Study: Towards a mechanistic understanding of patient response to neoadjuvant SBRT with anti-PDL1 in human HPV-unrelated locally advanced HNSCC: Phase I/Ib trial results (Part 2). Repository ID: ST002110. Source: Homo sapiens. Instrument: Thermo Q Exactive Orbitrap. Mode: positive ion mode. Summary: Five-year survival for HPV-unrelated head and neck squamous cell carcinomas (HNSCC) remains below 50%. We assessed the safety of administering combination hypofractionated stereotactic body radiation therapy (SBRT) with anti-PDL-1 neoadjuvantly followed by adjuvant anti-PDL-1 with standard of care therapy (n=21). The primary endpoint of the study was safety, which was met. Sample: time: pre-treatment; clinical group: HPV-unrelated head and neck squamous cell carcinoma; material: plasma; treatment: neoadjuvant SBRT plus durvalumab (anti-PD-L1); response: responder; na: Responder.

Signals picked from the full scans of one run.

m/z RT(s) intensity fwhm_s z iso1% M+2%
606.864 37 3.8e5 1 - - -
130.492 37 3.2e5 2 - - -
826.804 37 2.7e5 1 - - -
894.791 37 2.1e5 1 - - -
224.927 37 1.8e5 2 - - -
111.537 37 1.7e5 4 - - -
651.852 37 9.4e4 2 - - -
223.929 37 7.7e4 2 - - -
612.881 37 4.1e5 2 - - -
680.868 37 3.7e5 2 - - -
304.895 37 3.6e5 2 - - -
440.870 37 3.2e5 2 - - -
173.078 37 3.0e5 4 - - -
292.914 37 2.9e5 2 - - -
748.856 37 2.9e5 1 - - -
151.005 37 2.6e5 2 - - -
730.839 37 2.4e5 1 - - -
563.880 37 2.2e5 1 - - -
662.852 37 2.1e5 1 - - -
372.883 37 1.9e5 1 - - -
725.859 37 1.5e5 1 - - -
118.984 37 1.4e5 2 - - -
576.844 37 1.4e5 2 - - -
508.857 37 1.3e5 2 - - -
550.841 37 1.1e5 2 - - -
110.071 37 9.5e4 3 - - -
767.842 38 4.2e5 2 - - -
597.873 38 3.7e5 2 - - -
801.835 38 3.4e5 2 - - -
968.796 38 3.1e5 1 - - -
869.823 38 2.7e5 2 - - -
463.025 38 2.7e5 2 - - -
259.064 38 2.7e5 2 - - -
903.816 38 2.1e5 1 - - -
816.843 38 1.9e5 1 - - -
700.355 38 1.7e5 1 - - -
139.497 38 1.6e5 2 - - -
109.978 38 1.2e5 2 - - -
406.952 38 1.1e5 2 - - -
302.144 38 1.1e5 3 - - -
